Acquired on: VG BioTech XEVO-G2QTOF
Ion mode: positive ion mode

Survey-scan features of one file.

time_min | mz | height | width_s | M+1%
9.14 | 113.019 | 3.1e2 | 1 | -
9.15 | 186.983 | 3.6e2 | 2 | -
9.15 | 112.518 | 3.5e2 | 2 | -
9.15 | 128.950 | 2.7e2 | 2 | -
9.16 | 100.511 | 2.7e2 | 2 | -
9.17 | 139.988 | 4.6e2 | 1 | -
9.18 | 186.981 | 4.6e2 | 4 | -
9.18 | 154.988 | 3.0e2 | 3 | -
9.21 | 137.986 | 2.8e2 | 3 | -
9.21 | 112.519 | 3.4e2 | 2 | -
9.21 | 141.958 | 2.7e2 | 2 | -
9.21 | 154.990 | 3.8e2 | 3 | -
9.23 | 182.983 | 3.6e2 | 2 | -
9.23 | 141.963 | 3.3e2 | 1 | -
9.23 | 159.964 | 3.0e2 | 1 | -
9.23 | 169.977 | 3.2e2 | 1 | -
9.23 | 182.991 | 2.8e2 | 1 | -
9.23 | 141.959 | 4.3e2 | 1 | -
9.24 | 139.988 | 5.4e2 | 8 | -
9.25 | 158.002 | 2.9e2 | 1 | -
9.25 | 223.992 | 2.8e2 | 3 | -
9.25 | 110.520 | 3.0e2 | 2 | -
9.26 | 186.983 | 4.2e2 | 4 | -
9.27 | 154.991 | 3.0e2 | 2 | -
9.27 | 195.997 | 2.8e2 | 2 | -
9.28 | 158.002 | 3.4e2 | 1 | -
9.28 | 241.885 | 2.7e2 | 1 | -
9.29 | 130.967 | 3.4e2 | 1 | -
9.29 | 141.984 | 3.2e2 | 1 | -
9.30 | 182.963 | 3.2e2 | 4 | -
9.30 | 171.147 | 2.7e2 | 1 | -
9.31 | 110.521 | 3.2e2 | 0 | -
9.31 | 130.967 | 3.0e2 | 1 | -
9.31 | 113.016 | 4.0e2 | 4 | -
9.32 | 154.988 | 3.0e2 | 3 | -
9.33 | 154.992 | 3.7e2 | 1 | -
9.33 | 141.957 | 2.8e2 | 1 | -
9.33 | 186.981 | 4.4e2 | 1 | -
9.33 | 112.519 | 5.3e2 | 2 | -
9.34 | 114.016 | 2.8e2 | 1 | -
9.34 | 241.883 | 2.8e2 | 2 | -
9.34 | 182.986 | 5.4e2 | 4 | -
9.36 | 130.965 | 3.2e2 | 3 | -
9.37 | 139.986 | 4.4e2 | 1 | -
9.37 | 110.519 | 3.5e2 | 1 | -
9.38 | 141.957 | 3.7e2 | 1 | -
9.38 | 113.016 | 4.4e2 | 3 | -
9.38 | 113.963 | 2.9e2 | 1 | -
9.38 | 110.520 | 3.7e2 | 1 | -
9.39 | 186.982 | 3.4e2 | 2 | -
9.40 | 113.019 | 3.2e2 | 1 | -
9.40 | 223.987 | 3.1e2 | 3 | -
9.42 | 110.522 | 3.7e2 | 1 | -
9.42 | 158.000 | 3.0e2 | 1 | -
9.42 | 171.150 | 3.0e2 | 1 | -
9.43 | 111.519 | 4.8e2 | 1 | -
9.43 | 141.982 | 2.8e2 | 1 | -
9.44 | 186.985 | 3.8e2 | 1 | -
9.44 | 156.990 | 2.7e2 | 1 | -
9.45 | 195.994 | 3.7e2 | 1 | -
9.45 | 113.018 | 4.0e2 | 1 | -
9.46 | 139.985 | 4.5e2 | 1 | -
9.47 | 141.959 | 4.1e2 | 7 | -
9.48 | 186.985 | 3.5e2 | 1 | -
9.48 | 131.534 | 2.9e2 | 1 | -
9.48 | 154.989 | 3.2e2 | 1 | -
9.48 | 140.997 | 3.0e2 | 3 | -
9.48 | 141.984 | 3.0e2 | 1 | -
9.49 | 112.518 | 5.7e2 | 2 | -
9.49 | 113.018 | 3.8e2 | 2 | -
9.49 | 186.980 | 3.4e2 | 1 | -
9.50 | 223.988 | 4.0e2 | 2 | -
9.50 | 241.886 | 2.9e2 | 1 | -
9.50 | 131.535 | 3.5e2 | 1 | -
9.50 | 130.969 | 2.9e2 | 1 | -
9.51 | 158.004 | 2.8e2 | 2 | -
9.52 | 130.966 | 3.2e2 | 1 | -
9.52 | 140.996 | 2.9e2 | 4 | -
9.53 | 182.986 | 4.2e2 | 5 | -
9.53 | 131.533 | 2.6e2 | 1 | -
9.54 | 139.990 | 4.6e2 | 1 | -
9.54 | 112.520 | 4.3e2 | 1 | -
9.54 | 141.957 | 3.6e2 | 2 | -
9.55 | 154.989 | 3.4e2 | 1 | -
9.55 | 186.960 | 5.0e2 | 1 | -
9.55 | 199.989 | 3.1e2 | 1 | -
9.55 | 171.149 | 3.1e2 | 2 | -
9.56 | 110.521 | 4.4e2 | 2 | -
9.56 | 182.961 | 3.3e2 | 3 | -
9.56 | 130.966 | 3.2e2 | 0 | -
9.57 | 154.991 | 3.4e2 | 1 | -
9.58 | 113.017 | 5.2e2 | 3 | -
9.58 | 126.971 | 2.6e2 | 1 | -
9.58 | 182.984 | 3.8e2 | 1 | -
9.59 | 140.995 | 2.8e2 | 2 | -
9.60 | 223.987 | 3.4e2 | 2 | -
9.60 | 112.519 | 4.2e2 | 2 | -
9.60 | 141.958 | 4.1e2 | 1 | -
9.60 | 182.984 | 3.4e2 | 0 | -
9.60 | 158.002 | 3.3e2 | 1 | -
9.61 | 186.982 | 3.9e2 | 1 | -
9.61 | 182.989 | 3.5e2 | 0 | -
9.62 | 158.006 | 3.2e2 | 1 | -
9.62 | 141.962 | 2.9e2 | 1 | -
9.62 | 112.521 | 4.8e2 | 1 | -
9.63 | 112.517 | 3.8e2 | 1 | -
9.63 | 110.522 | 3.5e2 | 1 | -
9.63 | 182.963 | 3.3e2 | 3 | -
9.63 | 140.994 | 2.8e2 | 2 | -
9.63 | 182.986 | 5.2e2 | 3 | -
9.63 | 113.018 | 4.0e2 | 1 | -
9.64 | 130.967 | 3.2e2 | 2 | -
9.64 | 182.983 | 3.3e2 | 1 | -
9.65 | 186.979 | 3.2e2 | 2 | -
9.66 | 141.985 | 3.0e2 | 1 | -
9.67 | 223.990 | 3.7e2 | 1 | -
9.67 | 141.961 | 3.6e2 | 1 | -
9.67 | 110.521 | 3.4e2 | 1 | -
9.68 | 186.983 | 4.5e2 | 3 | -
9.68 | 140.997 | 3.3e2 | 2 | -
9.68 | 182.965 | 2.8e2 | 1 | -
9.68 | 100.510 | 2.8e2 | 1 | -
9.70 | 141.983 | 3.2e2 | 3 | -
9.70 | 223.988 | 3.1e2 | 2 | -
9.70 | 131.533 | 3.2e2 | 2 | -
9.70 | 141.958 | 3.3e2 | 1 | -
9.70 | 140.993 | 2.9e2 | 1 | -
9.71 | 154.990 | 3.0e2 | 3 | -
9.71 | 158.000 | 2.7e2 | 1 | -
9.71 | 186.979 | 4.1e2 | 3 | 19
9.72 | 186.985 | 4.3e2 | 1 | -
9.72 | 110.521 | 3.9e2 | 1 | -
9.72 | 141.962 | 2.8e2 | 1 | -
9.72 | 156.991 | 2.7e2 | 3 | -
9.73 | 186.983 | 5.2e2 | 4 | -
9.73 | 112.519 | 4.0e2 | 4 | -
9.73 | 158.004 | 2.8e2 | 3 | -
9.74 | 223.987 | 4.0e2 | 2 | -
9.74 | 186.980 | 2.9e2 | 1 | -
9.75 | 171.151 | 2.9e2 | 1 | -
9.75 | 141.960 | 2.8e2 | 1 | -
9.75 | 140.996 | 3.0e2 | 2 | -
9.76 | 204.144 | 4.3e2 | 1 | -
9.77 | 223.990 | 4.1e2 | 1 | 25
9.77 | 143.960 | 2.6e2 | 1 | -
9.78 | 219.175 | 3.6e2 | 2 | -
9.79 | 235.169 | 5.4e2 | 1 | -
9.79 | 131.533 | 2.7e2 | 2 | -
9.79 | 182.960 | 3.5e2 | 1 | -
9.79 | 163.112 | 3.9e2 | 1 | -
9.80 | 223.991 | 3.1e2 | 1 | -
9.80 | 279.093 | 2.7e2 | 1 | -
9.80 | 112.519 | 4.1e2 | 2 | -
9.81 | 235.169 | 3.9e2 | 2 | -
9.81 | 140.992 | 3.7e2 | 0 | -
9.81 | 131.533 | 3.6e2 | 1 | -
9.81 | 110.519 | 2.7e2 | 1 | -
9.81 | 141.958 | 3.4e2 | 1 | -
9.82 | 182.963 | 4.2e2 | 2 | -
9.83 | 112.517 | 5.1e2 | 2 | -
9.83 | 112.520 | 3.5e2 | 1 | -
9.85 | 113.020 | 3.9e2 | 1 | -
9.85 | 141.983 | 2.8e2 | 2 | -
9.86 | 114.017 | 2.6e2 | 1 | -
9.87 | 141.983 | 2.8e2 | 1 | -
9.88 | 140.996 | 3.2e2 | 1 | -
9.88 | 149.987 | 2.9e2 | 0 | -
9.88 | 112.518 | 5.6e2 | 1 | -
9.88 | 112.523 | 4.8e2 | 1 | -
9.89 | 111.524 | 4.8e2 | 1 | -
9.90 | 110.520 | 3.2e2 | 1 | -
9.91 | 131.534 | 3.6e2 | 1 | -
9.91 | 186.980 | 5.5e2 | 2 | -
9.91 | 140.997 | 3.5e2 | 1 | -
9.92 | 141.961 | 3.0e2 | 3 | -
9.92 | 195.993 | 3.4e2 | 1 | -
9.93 | 186.984 | 4.1e2 | 3 | -
9.93 | 182.960 | 3.1e2 | 1 | -
9.93 | 186.957 | 5.8e2 | 1 | -
9.93 | 113.018 | 4.6e2 | 1 | -
9.93 | 139.988 | 5.9e2 | 2 | -
9.95 | 140.999 | 2.7e2 | 1 | -
9.95 | 131.534 | 2.7e2 | 2 | -
9.96 | 158.002 | 3.0e2 | 1 | -
9.96 | 195.995 | 4.6e2 | 2 | -
9.97 | 186.952 | 3.0e2 | 1 | -
9.97 | 171.150 | 2.9e2 | 3 | -
9.98 | 223.985 | 3.7e2 | 1 | -
9.98 | 149.988 | 2.7e2 | 1 | -
9.99 | 182.966 | 3.6e2 | 1 | -
9.99 | 126.971 | 3.4e2 | 0 | -
9.99 | 195.994 | 2.8e2 | 1 | -
10.00 | 178.992 | 2.8e2 | 1 | -
10.02 | 141.961 | 3.0e2 | 2 | -
10.02 | 195.994 | 4.9e2 | 4 | -
10.02 | 112.518 | 4.8e2 | 1 | -
10.03 | 182.986 | 5.1e2 | 2 | -
10.03 | 167.996 | 2.6e2 | 1 | -
10.04 | 186.979 | 5.0e2 | 1 | -
10.05 | 223.989 | 6.0e2 | 5 | 20
10.05 | 154.966 | 2.8e2 | 1 | -
10.06 | 186.956 | 5.1e2 | 12 | -
10.06 | 141.983 | 3.6e2 | 1 | -
10.07 | 131.532 | 4.1e2 | 1 | -
10.07 | 195.998 | 3.1e2 | 1 | -
10.07 | 182.962 | 4.9e2 | 2 | -
10.07 | 182.985 | 4.6e2 | 1 | -
10.08 | 143.960 | 3.2e2 | 1 | -
10.08 | 284.913 | 2.8e2 | 2 | -
10.09 | 156.991 | 3.3e2 | 2 | -
10.09 | 141.959 | 3.0e2 | 2 | -
10.09 | 182.965 | 4.1e2 | 2 | -
10.09 | 100.511 | 3.0e2 | 1 | -
10.11 | 112.519 | 5.6e2 | 1 | -
10.11 | 182.966 | 3.6e2 | 1 | -
10.11 | 141.961 | 2.9e2 | 1 | -
10.12 | 366.321 | 3.9e2 | 1 | -
10.12 | 335.279 | 3.8e2 | 0 | -
10.12 | 126.972 | 3.5e2 | 1 | -
10.12 | 182.987 | 4.8e2 | 1 | -
10.12 | 143.961 | 2.6e2 | 1 | -
10.12 | 109.522 | 2.9e2 | 1 | -
10.13 | 195.997 | 2.9e2 | 1 | -
10.13 | 223.989 | 5.8e2 | 1 | -
10.13 | 140.995 | 3.7e2 | 1 | -
10.13 | 335.278 | 3.4e2 | 1 | -
10.13 | 141.982 | 3.0e2 | 1 | -
10.13 | 112.517 | 4.4e2 | 1 | -
10.13 | 182.962 | 3.8e2 | 1 | -
10.14 | 284.910 | 2.6e2 | 2 | -
10.14 | 143.959 | 3.4e2 | 1 | -
10.15 | 141.984 | 3.6e2 | 1 | -
10.15 | 156.987 | 2.7e2 | 1 | -
10.15 | 223.987 | 6.1e2 | 1 | -
10.15 | 182.985 | 5.4e2 | 2 | -
10.15 | 110.521 | 3.4e2 | 1 | -
10.16 | 126.970 | 2.7e2 | 1 | -
10.16 | 139.987 | 5.6e2 | 2 | -
10.16 | 113.017 | 5.7e2 | 9 | -
10.16 | 182.962 | 6.1e2 | 4 | -
10.17 | 195.993 | 5.0e2 | 2 | -
10.17 | 277.176 | 3.8e2 | 1 | -
10.17 | 141.958 | 3.1e2 | 3 | -
10.18 | 154.988 | 3.0e2 | 1 | -
10.18 | 223.987 | 5.3e2 | 2 | -
10.18 | 277.186 | 2.8e2 | 1 | -
10.19 | 126.971 | 3.4e2 | 1 | -
10.20 | 140.995 | 4.0e2 | 5 | -
10.20 | 182.987 | 5.8e2 | 3 | -
10.20 | 154.967 | 3.3e2 | 1 | -
10.20 | 126.973 | 2.8e2 | 2 | -
10.21 | 186.957 | 5.3e2 | 3 | -
10.21 | 154.989 | 3.5e2 | 2 | -
10.23 | 141.983 | 4.0e2 | 5 | -
10.23 | 112.515 | 3.6e2 | 2 | -
10.23 | 203.127 | 6.1e2 | 2 | -
10.23 | 131.534 | 3.8e2 | 4 | -
10.23 | 147.062 | 2.6e2 | 2 | -
10.24 | 110.523 | 2.8e2 | 1 | -
10.24 | 300.070 | 6.2e2 | 1 | -
10.24 | 186.954 | 4.3e2 | 1 | -
10.24 | 298.073 | 4.7e2 | 1 | -
10.24 | 361.116 | 3.0e2 | 1 | -
10.24 | 400.118 | 2.7e2 | 1 | -
10.24 | 195.994 | 5.8e2 | 7 | -
10.24 | 186.121 | 4.9e2 | 1 | -
10.24 | 182.961 | 4.2e2 | 3 | -
10.25 | 140.996 | 4.1e2 | 4 | -
10.25 | 156.988 | 3.0e2 | 1 | -
10.25 | 657.220 | 2.8e2 | 1 | 64
10.25 | 130.058 | 6.1e2 | 2 | -
10.25 | 298.148 | 3.8e2 | 1 | -
10.25 | 131.532 | 2.7e2 | 1 | -
10.25 | 143.961 | 2.6e2 | 2 | -
10.25 | 298.072 | 5.2e2 | 1 | -
10.25 | 302.072 | 3.4e2 | 2 | -
10.26 | 100.509 | 3.5e2 | 1 | -
10.26 | 141.959 | 3.0e2 | 1 | -
10.26 | 182.965 | 6.1e2 | 1 | -
10.26 | 110.521 | 3.6e2 | 0 | -
10.26 | 182.958 | 3.3e2 | 1 | -
10.27 | 182.985 | 4.2e2 | 3 | 14
10.28 | 111.042 | 5.0e2 | 1 | -
10.28 | 265.201 | 2.7e2 | 0 | -
10.29 | 185.115 | 4.5e2 | 1 | -
10.29 | 112.519 | 5.9e2 | 4 | -
10.29 | 154.967 | 3.7e2 | 2 | -
10.29 | 114.016 | 2.8e2 | 1 | -
10.30 | 186.956 | 4.5e2 | 2 | -
10.30 | 131.533 | 3.4e2 | 1 | -
10.30 | 186.977 | 3.1e2 | 1 | -
10.30 | 195.995 | 5.3e2 | 3 | -
10.31 | 182.982 | 4.4e2 | 1 | -
10.31 | 205.197 | 3.3e2 | 1 | -
10.31 | 100.511 | 2.7e2 | 1 | -
10.32 | 171.148 | 2.9e2 | 3 | -
10.32 | 182.985 | 4.8e2 | 4 | -
10.32 | 158.965 | 3.5e2 | 1 | -
10.32 | 126.974 | 3.2e2 | 1 | -
10.33 | 141.986 | 3.6e2 | 1 | -
10.33 | 205.193 | 4.2e2 | 1 | -
10.34 | 186.956 | 5.0e2 | 2 | -
10.34 | 110.522 | 3.1e2 | 2 | -
10.35 | 141.983 | 3.4e2 | 1 | -
10.35 | 141.958 | 3.5e2 | 1 | -
10.36 | 149.986 | 3.2e2 | 1 | -
10.36 | 144.984 | 2.7e2 | 0 | -
10.37 | 171.149 | 3.5e2 | 1 | -
10.37 | 178.990 | 3.2e2 | 2 | -
10.37 | 317.116 | 3.7e2 | 2 | -
10.37 | 143.960 | 3.0e2 | 3 | -
10.38 | 154.967 | 4.0e2 | 2 | -
10.39 | 154.989 | 3.1e2 | 1 | -
10.39 | 205.084 | 2.8e2 | 1 | -
10.39 | 140.995 | 3.9e2 | 0 | -
10.39 | 186.956 | 3.5e2 | 3 | -
10.40 | 143.959 | 3.3e2 | 2 | -
10.40 | 156.990 | 3.1e2 | 2 | -
10.41 | 186.959 | 3.4e2 | 2 | -
10.41 | 154.971 | 2.7e2 | 1 | -
10.41 | 131.534 | 3.7e2 | 3 | -
10.41 | 285.169 | 2.7e2 | 1 | -
10.41 | 317.115 | 6.0e2 | 3 | -
10.41 | 150.027 | 4.4e2 | 2 | -
10.42 | 140.994 | 2.9e2 | 1 | -
10.42 | 301.141 | 4.5e2 | 2 | -
10.42 | 276.058 | 4.5e2 | 2 | -
10.42 | 276.053 | 3.9e2 | 2 | -
10.42 | 280.163 | 2.8e2 | 2 | -
10.43 | 141.959 | 3.0e2 | 2 | -
10.43 | 126.970 | 2.8e2 | 1 | -
10.44 | 110.521 | 3.7e2 | 2 | -
10.44 | 140.994 | 5.0e2 | 1 | -
10.45 | 153.959 | 2.7e2 | 2 | -
10.45 | 110.518 | 3.4e2 | 1 | -
10.46 | 112.518 | 6.2e2 | 1 | -
10.46 | 154.967 | 4.4e2 | 3 | -
10.46 | 284.911 | 3.2e2 | 2 | -
10.47 | 141.957 | 3.1e2 | 1 | -
10.47 | 126.969 | 2.9e2 | 2 | -
10.48 | 131.532 | 3.2e2 | 1 | -
10.48 | 132.532 | 2.7e2 | 1 | -
10.48 | 109.521 | 3.3e2 | 0 | -
10.48 | 141.983 | 4.2e2 | 3 | -
10.49 | 171.151 | 2.9e2 | 2 | -
10.49 | 182.985 | 5.3e2 | 3 | -
10.49 | 140.996 | 4.8e2 | 2 | -
10.49 | 154.970 | 4.0e2 | 1 | -
10.49 | 178.992 | 3.3e2 | 1 | -
10.49 | 137.964 | 3.0e2 | 1 | -
10.50 | 149.988 | 3.5e2 | 6 | -
10.51 | 141.956 | 3.2e2 | 3 | -
10.51 | 158.964 | 3.6e2 | 1 | -
10.51 | 110.521 | 3.6e2 | 1 | -
10.51 | 284.913 | 2.8e2 | 1 | -
10.51 | 178.991 | 3.3e2 | 1 | -
10.52 | 284.910 | 2.8e2 | 1 | -
10.53 | 153.962 | 2.7e2 | 1 | -
10.53 | 182.989 | 2.7e2 | 1 | -
10.53 | 224.990 | 3.7e2 | 1 | -
10.53 | 154.969 | 3.6e2 | 1 | -
10.53 | 131.533 | 4.2e2 | 2 | -
10.54 | 201.975 | 3.0e2 | 1 | -
10.54 | 158.963 | 4.9e2 | 1 | -
10.54 | 182.985 | 3.6e2 | 2 | -
10.54 | 132.532 | 3.0e2 | 1 | -
10.54 | 156.990 | 3.8e2 | 2 | -
10.55 | 140.994 | 5.0e2 | 3 | -
10.55 | 131.537 | 2.8e2 | 0 | -
10.55 | 141.981 | 3.7e2 | 1 | -
10.55 | 284.906 | 3.1e2 | 1 | -
10.55 | 186.955 | 4.4e2 | 2 | -
10.56 | 149.987 | 3.2e2 | 3 | -
10.56 | 178.990 | 2.6e2 | 2 | -
10.56 | 100.509 | 2.9e2 | 1 | -
10.56 | 126.971 | 3.8e2 | 1 | -
10.57 | 141.958 | 3.4e2 | 2 | -
10.57 | 158.960 | 5.1e2 | 5 | 13
10.57 | 167.997 | 2.7e2 | 1 | -
10.58 | 149.025 | 2.8e2 | 2 | -
10.58 | 182.985 | 5.0e2 | 3 | -
10.58 | 171.150 | 3.1e2 | 1 | -
10.58 | 149.987 | 3.2e2 | 1 | -
10.58 | 178.988 | 2.7e2 | 3 | -
10.59 | 256.916 | 2.9e2 | 1 | -
10.60 | 131.532 | 4.3e2 | 0 | -
10.60 | 154.969 | 3.5e2 | 1 | -
10.60 | 140.994 | 6.1e2 | 1 | -
10.60 | 224.987 | 2.8e2 | 1 | -
10.60 | 131.534 | 4.4e2 | 1 | -
10.60 | 114.016 | 3.2e2 | 2 | -
10.61 | 284.910 | 3.3e2 | 3 | -
10.61 | 195.996 | 6.2e2 | 1 | -
10.61 | 158.964 | 4.2e2 | 0 | -
10.62 | 158.961 | 4.9e2 | 1 | -
10.62 | 149.989 | 3.1e2 | 0 | -
10.63 | 171.150 | 2.9e2 | 1 | -
10.63 | 131.533 | 5.2e2 | 1 | -
10.64 | 141.984 | 4.2e2 | 1 | -
10.64 | 143.960 | 3.8e2 | 4 | -
